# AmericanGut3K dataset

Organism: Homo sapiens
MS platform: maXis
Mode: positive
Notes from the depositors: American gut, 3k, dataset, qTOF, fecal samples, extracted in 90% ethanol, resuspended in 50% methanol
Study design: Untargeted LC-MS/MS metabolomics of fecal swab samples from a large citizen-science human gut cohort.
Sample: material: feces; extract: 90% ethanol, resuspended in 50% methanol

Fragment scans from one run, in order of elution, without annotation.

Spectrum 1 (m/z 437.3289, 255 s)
peak_mz | rel_int
--- | ---
95.086 | 3673
113.103 | 1725
117.071 | 1549
121.099 | 2167
145.071 | 1549
150.096 | 1371
154.983 | 1549
165.136 | 1327
166.129 | 1549
171.079 | 1549
189.861 | 1460
201.126 | 1416
235.136 | 3363
274.229 | 1549
317.172 | 1416
323.281 | 1371
330.782 | 1549
359.176 | 1504
365.286 | 5530
377.072 | 1460
377.163 | 5354
381.283 | 2079
383.292 | 5175
388.685 | 1859
401.301 | 6416
419.322 | 4424
433.185 | 3008
437.330 | 9999

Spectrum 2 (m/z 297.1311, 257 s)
peak_mz | rel_int
--- | ---
79.021 | 646
95.082 | 1916
96.092 | 485
129.135 | 623
141.069 | 601
144.058 | 623
155.102 | 716
165.169 | 554
173.135 | 393
197.060 | 531
209.162 | 739
212.989 | 947
215.127 | 1063
215.167 | 693
216.132 | 554
219.033 | 577
223.015 | 623
237.114 | 970
244.088 | 531
257.243 | 693
261.056 | 531
263.206 | 508
264.968 | 439
273.050 | 531
291.110 | 623
295.141 | 646
295.190 | 577
297.133 | 9999

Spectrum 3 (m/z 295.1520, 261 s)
peak_mz | rel_int
--- | ---
83.010 | 512
135.083 | 674
142.121 | 512
153.131 | 1232
157.105 | 698
171.126 | 419
171.998 | 535
213.148 | 674
218.065 | 698
232.993 | 628
235.127 | 1907
235.167 | 628
236.144 | 744
245.868 | 442
293.176 | 395
293.208 | 535
295.153 | 9999

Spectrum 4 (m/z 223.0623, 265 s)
peak_mz | rel_int
--- | ---
84.960 | 2544
95.086 | 2719
116.034 | 3071
122.101 | 2018
125.964 | 2192
130.885 | 1404
133.084 | 2719
144.970 | 2280
149.131 | 1930
176.069 | 2632
178.990 | 2368
195.018 | 2280
195.124 | 1930
200.969 | 1754
207.131 | 2368
209.011 | 2544
210.014 | 2807
212.937 | 2632
223.062 | 9999

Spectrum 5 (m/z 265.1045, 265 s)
peak_mz | rel_int
--- | ---
115.114 | 1800
123.078 | 638
133.092 | 450
144.087 | 488
158.071 | 394
173.149 | 788
187.150 | 356
191.098 | 882
212.022 | 375
219.121 | 769
231.179 | 431
249.207 | 319
255.051 | 431
265.103 | 9999

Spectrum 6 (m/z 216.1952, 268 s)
peak_mz | rel_int
--- | ---
77.040 | 593
87.043 | 932
130.154 | 657
133.096 | 614
141.994 | 932
155.988 | 742
156.171 | 657
157.176 | 508
159.030 | 614
168.992 | 360
173.084 | 635
174.183 | 5976
175.189 | 932
179.084 | 784
193.042 | 635
195.144 | 614
198.189 | 953
216.193 | 9999

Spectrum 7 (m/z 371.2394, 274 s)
peak_mz | rel_int
--- | ---
83.013 | 517
107.088 | 539
131.081 | 584
134.101 | 539
143.088 | 764
149.061 | 629
149.940 | 629
156.984 | 787
171.123 | 742
178.880 | 584
201.163 | 652
211.027 | 719
216.055 | 562
235.206 | 674
237.156 | 629
262.226 | 607
271.929 | 854
278.948 | 719
291.942 | 607
293.189 | 517
327.039 | 539
329.008 | 696
331.230 | 517
338.017 | 607
338.999 | 629
358.985 | 652
369.192 | 1011
371.239 | 9999

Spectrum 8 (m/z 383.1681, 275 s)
peak_mz | rel_int
--- | ---
79.051 | 541
95.083 | 581
107.087 | 621
120.032 | 401
121.100 | 2966
154.059 | 461
159.115 | 441
175.054 | 681
178.128 | 441
179.089 | 561
179.132 | 481
187.134 | 481
214.872 | 561
255.096 | 561
258.917 | 561
263.121 | 561
279.223 | 421
288.930 | 421
292.956 | 481
296.825 | 421
323.119 | 842
323.149 | 1202
331.221 | 481
347.204 | 601
360.232 | 481
367.226 | 541
381.192 | 1302
383.173 | 9999

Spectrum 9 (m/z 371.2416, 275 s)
peak_mz | rel_int
--- | ---
82.945 | 835
133.099 | 684
135.079 | 684
137.099 | 886
146.107 | 557
158.081 | 506
161.129 | 709
175.147 | 532
177.131 | 1240
193.009 | 633
195.108 | 962
206.128 | 633
213.169 | 937
217.157 | 633
227.125 | 684
237.150 | 1494
241.090 | 759
245.147 | 734
247.240 | 987
249.124 | 633
269.941 | 709
297.990 | 810
309.171 | 658
310.071 | 810
315.164 | 506
325.961 | 532
369.188 | 532
371.241 | 9999

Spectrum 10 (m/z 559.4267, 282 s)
peak_mz | rel_int
--- | ---
100.083 | 1129
117.090 | 5642
175.131 | 9298
177.133 | 1245
190.155 | 1167
233.174 | 3813
256.073 | 1323
257.129 | 1361
265.820 | 1206
284.961 | 1556
287.002 | 1089
291.049 | 1167
295.115 | 1595
309.217 | 2179
320.330 | 1323
334.137 | 1401
406.285 | 1245
462.249 | 1673
486.149 | 1129
489.219 | 1206
517.285 | 1323
541.402 | 9999
542.406 | 2762
547.701 | 1089
556.283 | 1206
557.228 | 1323
557.306 | 1828
559.422 | 3696

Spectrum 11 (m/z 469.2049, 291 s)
peak_mz | rel_int
--- | ---
91.052 | 430
119.085 | 605
133.104 | 390
145.105 | 471
147.116 | 2084
148.120 | 685
273.068 | 443
305.141 | 403
309.084 | 417
317.140 | 349
326.014 | 349
347.144 | 363
350.164 | 457
357.248 | 417
404.878 | 457
407.196 | 659
409.188 | 1438
410.187 | 1142
413.292 | 457
426.021 | 430
435.245 | 618
435.333 | 363
463.466 | 363
466.206 | 349
466.242 | 376
467.133 | 497
467.229 | 1210
469.209 | 9999

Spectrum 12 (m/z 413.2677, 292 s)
peak_mz | rel_int
--- | ---
83.021 | 649
90.048 | 682
123.069 | 974
139.008 | 942
141.069 | 1104
170.015 | 1039
173.137 | 714
187.005 | 1039
193.000 | 812
196.126 | 714
203.108 | 1071
229.046 | 779
235.176 | 1201
241.158 | 1266
277.920 | 876
281.161 | 1136
301.093 | 942
304.111 | 714
336.809 | 974
342.023 | 909
351.191 | 1169
376.260 | 942
391.206 | 1104
395.167 | 649
395.291 | 1039
396.919 | 1299
406.892 | 1396
413.262 | 9999

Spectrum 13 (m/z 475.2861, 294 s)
peak_mz | rel_int
--- | ---
95.051 | 803
109.061 | 1025
131.084 | 1219
133.086 | 831
134.087 | 720
153.053 | 942
153.990 | 693
167.142 | 665
183.117 | 1025
190.099 | 831
201.157 | 720
203.104 | 997
231.898 | 748
233.153 | 831
234.188 | 1080
235.131 | 997
238.149 | 748
293.185 | 720
343.116 | 914
362.226 | 886
366.149 | 693
399.143 | 693
409.349 | 1080
412.126 | 1080
415.139 | 776
449.956 | 720
469.009 | 997
475.286 | 9999

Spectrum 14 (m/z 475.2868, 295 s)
peak_mz | rel_int
--- | ---
119.085 | 673
127.079 | 841
129.054 | 914
131.086 | 1009
161.134 | 793
171.138 | 986
173.025 | 649
179.116 | 817
183.122 | 673
187.109 | 745
201.135 | 817
205.127 | 889
219.177 | 769
221.156 | 697
241.987 | 649
254.926 | 721
272.211 | 697
279.193 | 865
339.010 | 697
339.184 | 745
385.142 | 865
407.145 | 1081
439.313 | 697
448.251 | 817
461.138 | 841
473.268 | 1443
473.306 | 1466
475.284 | 9999

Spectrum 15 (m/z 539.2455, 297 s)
peak_mz | rel_int
--- | ---
89.059 | 1804
119.090 | 1183
122.101 | 1095
131.084 | 1213
171.096 | 680
171.137 | 9999
180.131 | 1390
187.017 | 680
193.119 | 740
201.166 | 2101
211.143 | 769
217.163 | 799
233.174 | 828
249.143 | 710
259.128 | 858
291.174 | 858
298.279 | 1124
397.091 | 769
407.195 | 799
408.146 | 740
421.232 | 769
462.041 | 976
479.231 | 1183
497.276 | 1006
497.859 | 740
523.149 | 710
537.358 | 769
539.239 | 2868

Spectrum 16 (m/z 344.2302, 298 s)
peak_mz | rel_int
--- | ---
91.054 | 437
119.082 | 490
121.066 | 9999
122.070 | 1576
133.101 | 702
135.084 | 755
135.118 | 2411
145.112 | 437
147.079 | 1483
147.115 | 662
148.119 | 464
161.086 | 464
163.150 | 688
175.110 | 477
185.140 | 450
187.119 | 596
199.118 | 927
213.125 | 887
221.154 | 702
233.135 | 861
265.142 | 477
267.184 | 437
269.187 | 3654
270.198 | 636
297.224 | 1562
307.207 | 702
325.217 | 1854
344.232 | 901

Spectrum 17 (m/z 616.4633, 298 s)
peak_mz | rel_int
--- | ---
117.091 | 5151
118.096 | 1233
175.133 | 2705
229.928 | 1255
232.924 | 1190
233.173 | 1753
243.939 | 2402
245.936 | 2099
246.918 | 1559
250.915 | 1233
254.921 | 1190
269.935 | 2834
285.953 | 1169
289.946 | 1428
291.219 | 1645
292.923 | 1233
329.958 | 1428
331.957 | 2186
393.973 | 1797
411.987 | 2099
455.989 | 3095
475.991 | 2944
477.986 | 1817
540.004 | 2856
599.437 | 3269
600.444 | 1299
613.315 | 1428
616.469 | 9999

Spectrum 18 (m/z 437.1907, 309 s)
peak_mz | rel_int
--- | ---
109.100 | 1041
144.085 | 809
205.197 | 925
206.096 | 771
222.973 | 809
255.179 | 559
277.010 | 1079
312.138 | 616
335.156 | 559
359.098 | 771
369.084 | 559
382.328 | 674
385.148 | 655
391.146 | 963
401.303 | 655
404.463 | 867
407.116 | 732
409.153 | 1137
410.161 | 559
412.121 | 1483
414.156 | 1137
415.106 | 559
430.138 | 1059
431.137 | 906
432.179 | 616
433.108 | 906
435.266 | 578
437.196 | 9999

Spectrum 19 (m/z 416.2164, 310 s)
peak_mz | rel_int
--- | ---
99.047 | 366
111.044 | 472
119.086 | 9999
120.088 | 3462
121.091 | 424
128.042 | 347
129.057 | 386
133.064 | 752
135.080 | 1745
147.062 | 559
147.082 | 405
173.129 | 395
203.124 | 318
239.158 | 328
277.009 | 511
281.143 | 781
337.118 | 318
381.315 | 569
389.662 | 357
391.144 | 1157
401.060 | 347
409.163 | 550
416.216 | 945

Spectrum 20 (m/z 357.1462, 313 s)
peak_mz | rel_int
--- | ---
79.053 | 976
101.004 | 774
108.088 | 1044
143.087 | 1482
187.147 | 673
221.150 | 909
223.123 | 808
227.186 | 875
240.982 | 976
277.214 | 842
283.196 | 1044
286.985 | 539
288.272 | 707
305.173 | 572
313.186 | 909
317.194 | 943
332.194 | 640
351.200 | 842
355.166 | 707
355.187 | 943
355.222 | 774
357.148 | 9999

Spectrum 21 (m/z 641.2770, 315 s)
peak_mz | rel_int
--- | ---
127.013 | 825
131.083 | 607
134.049 | 673
135.120 | 825
197.140 | 781
199.150 | 2300
200.153 | 737
260.180 | 673
271.096 | 781
314.282 | 629
316.189 | 759
321.254 | 716
367.200 | 716
379.965 | 586
401.197 | 868
521.234 | 1323
521.275 | 629
522.253 | 1323
527.236 | 607
544.836 | 868
579.288 | 1323
581.252 | 4035
582.251 | 1909
637.291 | 629
637.446 | 651
638.297 | 1084
639.301 | 2971
641.274 | 9999

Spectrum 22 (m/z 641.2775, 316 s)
peak_mz | rel_int
--- | ---
117.071 | 675
130.848 | 736
143.087 | 3210
145.104 | 777
158.111 | 716
199.150 | 3435
200.156 | 654
202.131 | 716
215.179 | 716
216.967 | 695
260.170 | 839
319.191 | 1125
331.868 | 900
339.196 | 716
401.191 | 654
459.265 | 961
462.226 | 757
520.270 | 736
521.237 | 1841
522.242 | 940
579.288 | 1493
580.309 | 839
581.261 | 2270
582.260 | 2780
582.307 | 798
608.245 | 879
639.303 | 5888
641.275 | 9999

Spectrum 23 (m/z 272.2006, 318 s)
peak_mz | rel_int
--- | ---
130.065 | 306
155.084 | 306
159.069 | 798
162.056 | 306
172.072 | 784
175.110 | 319
177.913 | 346
184.072 | 625
203.056 | 306
214.121 | 266
230.134 | 798
270.190 | 332
272.202 | 9999

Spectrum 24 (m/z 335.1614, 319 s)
peak_mz | rel_int
--- | ---
85.100 | 903
91.055 | 1007
197.180 | 1250
227.199 | 903
313.204 | 660
331.809 | 625
335.158 | 9999

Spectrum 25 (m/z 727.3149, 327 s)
peak_mz | rel_int
--- | ---
85.032 | 850
157.070 | 656
183.118 | 810
184.122 | 734
215.178 | 637
225.167 | 2085
284.208 | 695
285.181 | 618
286.188 | 1120
377.269 | 579
406.236 | 695
413.273 | 1062
471.288 | 676
493.055 | 772
506.942 | 637
545.297 | 868
547.256 | 1525
605.286 | 1371
606.316 | 695
607.270 | 1235
646.308 | 753
665.317 | 1004
666.320 | 1139
666.392 | 579
667.295 | 2065
703.297 | 850
725.335 | 5327
727.324 | 9999

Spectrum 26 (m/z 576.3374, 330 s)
peak_mz | rel_int
--- | ---
81.069 | 1803
85.027 | 1114
105.068 | 1672
131.087 | 1705
145.103 | 2558
159.114 | 2558
173.094 | 1279
173.129 | 1410
185.134 | 2590
199.153 | 1476
201.164 | 9999
202.169 | 2197
217.156 | 1540
259.214 | 1770
261.187 | 2820
319.233 | 2032
321.211 | 2524
359.676 | 1377
379.242 | 3278
439.263 | 2558
441.246 | 2722
499.293 | 3737
501.270 | 2820
502.280 | 1279
513.305 | 1344
519.256 | 1213
521.272 | 1672
566.854 | 1147

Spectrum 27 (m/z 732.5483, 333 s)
peak_mz | rel_int
--- | ---
89.062 | 1550
95.054 | 1050
117.091 | 2149
131.067 | 1725
159.113 | 925
169.088 | 875
173.096 | 800
175.114 | 850
175.135 | 1225
218.143 | 900
229.120 | 800
233.174 | 2075
285.216 | 975
291.220 | 1575
297.196 | 1800
298.184 | 1400
371.181 | 1050
401.167 | 1025
415.203 | 875
417.236 | 875
609.295 | 1000
644.010 | 950
657.319 | 2149
659.361 | 1125
715.510 | 1025
716.516 | 975
727.344 | 1250
732.551 | 9999

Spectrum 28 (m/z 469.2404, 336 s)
peak_mz | rel_int
--- | ---
95.051 | 774
105.071 | 464
131.046 | 580
131.064 | 561
133.087 | 638
133.098 | 716
149.131 | 425
191.165 | 735
230.140 | 406
248.234 | 677
293.145 | 542
299.675 | 600
317.201 | 445
325.276 | 484
326.258 | 425
335.230 | 542
347.181 | 522
349.189 | 870
351.676 | 638
353.159 | 464
353.196 | 542
409.216 | 1548
409.251 | 445
412.096 | 406
427.222 | 367
449.127 | 716
467.305 | 464
469.242 | 9999

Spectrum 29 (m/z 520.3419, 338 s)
peak_mz | rel_int
--- | ---
79.052 | 1196
91.053 | 1012
99.076 | 889
131.091 | 889
136.930 | 920
141.127 | 920
157.127 | 889
161.138 | 981
184.072 | 6440
201.167 | 2668
215.175 | 1319
224.180 | 1012
260.210 | 920
273.188 | 920
313.243 | 1074
320.216 | 920
337.210 | 1135
363.258 | 1012
402.234 | 1074
413.190 | 889
443.265 | 1227
461.117 | 1043
461.242 | 1135
463.215 | 1196
495.185 | 1074
501.260 | 981
517.303 | 3711
520.343 | 9999

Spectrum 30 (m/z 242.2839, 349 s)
peak_mz | rel_int
--- | ---
83.082 | 626
95.085 | 742
116.058 | 464
125.021 | 557
133.068 | 534
172.995 | 511
183.173 | 1461
223.206 | 626
237.277 | 580
242.286 | 9999
